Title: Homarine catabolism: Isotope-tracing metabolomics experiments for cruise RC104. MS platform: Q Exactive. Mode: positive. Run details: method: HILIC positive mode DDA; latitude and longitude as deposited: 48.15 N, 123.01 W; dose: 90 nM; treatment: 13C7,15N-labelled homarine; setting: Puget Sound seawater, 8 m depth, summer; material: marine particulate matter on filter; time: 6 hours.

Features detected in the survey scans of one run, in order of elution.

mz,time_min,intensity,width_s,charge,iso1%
109.076,14.83,1.0e4,59,-,-
183.027,14.83,7.9e3,21,-,-
355.368,14.83,7.8e3,53,-,-
139.979,14.83,7.8e3,19,-,-
336.326,14.83,7.0e3,62,-,-
95.050,14.85,6.0e4,10,-,-
222.008,14.85,2.1e4,33,-,-
223.050,14.85,1.1e4,84,-,-
234.185,14.85,1.1e4,461,-,-
111.541,14.85,1.0e4,42,-,-
193.134,14.85,9.9e3,49,-,-
208.170,14.85,8.9e3,84,-,-
290.269,14.85,7.5e3,251,-,-
87.056,14.85,6.9e3,37,-,-
222.011,14.85,6.6e3,29,-,-
215.081,14.88,2.9e4,7,-,-
343.295,14.88,1.4e4,99,-,-
81.521,14.88,1.0e4,63,-,-
153.051,14.88,7.8e3,78,-,-
133.063,14.88,6.7e3,12,-,-
297.057,14.90,1.0e4,21,-,-
89.060,14.90,7.9e3,46,-,-
101.079,14.90,7.2e3,18,-,-
134.097,14.90,7.1e3,43,-,-
94.546,14.92,4.2e4,48,-,-
273.653,14.92,1.1e4,30,-,-
767.972,14.92,8.4e3,10,-,-
110.060,14.92,8.2e3,42,-,-
492.324,14.92,7.9e3,50,-,-
199.169,14.92,7.8e3,166,-,-
128.107,14.92,7.1e3,38,-,-
95.050,14.95,5.2e4,10,-,-
215.146,14.95,1.2e4,40,-,-
90.055,14.95,7.5e3,44,-,-
170.027,14.97,7.7e3,51,-,-
204.995,14.99,3.5e4,8,-,-
352.259,14.99,1.0e4,17,-,-
624.929,14.99,7.3e3,7,-,-
202.086,15.01,2.4e4,10,-,-
716.847,15.01,1.2e4,24,-,-
128.071,15.01,9.6e3,66,-,-
160.023,15.01,9.4e3,20,-,-
148.060,15.01,8.6e3,24,-,-
601.853,15.04,1.4e4,12,-,-
700.870,15.04,1.2e4,18,-,-
189.090,15.06,5.7e4,11,-,-
213.099,15.06,5.3e4,33,-,-
470.881,15.06,3.3e4,12,-,-
103.087,15.06,1.2e4,226,-,-
294.664,15.06,1.2e4,21,-,-
105.074,15.06,8.4e3,97,-,-
257.153,15.09,4.4e4,10,-,-
284.197,15.09,3.8e4,497,-,-
270.148,15.09,3.6e4,12,-,-
486.859,15.09,2.1e4,15,-,-
371.865,15.09,1.6e4,13,-,-
585.875,15.09,1.5e4,17,-,-
493.957,15.09,1.4e4,11,-,-
257.932,15.09,1.2e4,11,-,-
472.878,15.09,1.0e4,12,-,-
511.895,15.09,8.1e3,7,-,-
183.965,15.09,8.0e3,35,-,-
514.890,15.09,7.6e3,12,-,-
556.829,15.09,7.1e3,10,-,-
95.050,15.11,5.0e4,9,-,-
396.914,15.11,2.8e4,12,-,-
520.355,15.11,2.1e4,13,-,-
477.905,15.11,1.9e4,10,-,-
412.891,15.11,1.8e4,12,-,-
436.879,15.11,1.8e4,15,-,-
420.901,15.11,1.7e4,14,-,-
394.941,15.11,1.6e4,10,-,-
493.883,15.11,1.2e4,13,-,-
509.935,15.11,9.4e3,9,-,-
398.911,15.11,8.7e3,12,-,-
551.873,15.11,8.4e3,37,-,-
138.055,15.11,8.1e3,35,-,-
211.108,15.11,7.9e3,95,-,-
142.939,15.13,4.7e4,34,-,-
322.946,15.13,3.0e4,17,-,-
338.924,15.13,3.0e4,20,-,-
166.015,15.13,2.5e4,23,-,-
400.912,15.13,1.9e4,17,-,-
384.934,15.13,1.6e4,17,-,-
379.938,15.13,1.5e4,17,-,-
304.996,15.13,1.4e4,13,-,-
401.869,15.13,1.3e4,9,-,-
285.964,15.13,1.1e4,16,-,-
417.847,15.13,1.0e4,6,-,-
395.916,15.13,1.0e4,21,-,-
309.040,15.13,8.2e3,11,-,-
475.837,15.13,6.9e3,7,-,-
297.897,15.16,2.7e4,18,-,-
281.920,15.16,1.6e4,13,-,-
458.861,15.16,1.1e4,14,-,-
199.930,15.16,1.1e4,47,-,-
262.888,15.16,1.1e4,20,-,-
299.930,15.16,9.2e3,15,-,-
360.893,15.16,9.1e3,27,-,-
481.937,15.16,8.1e3,9,-,-
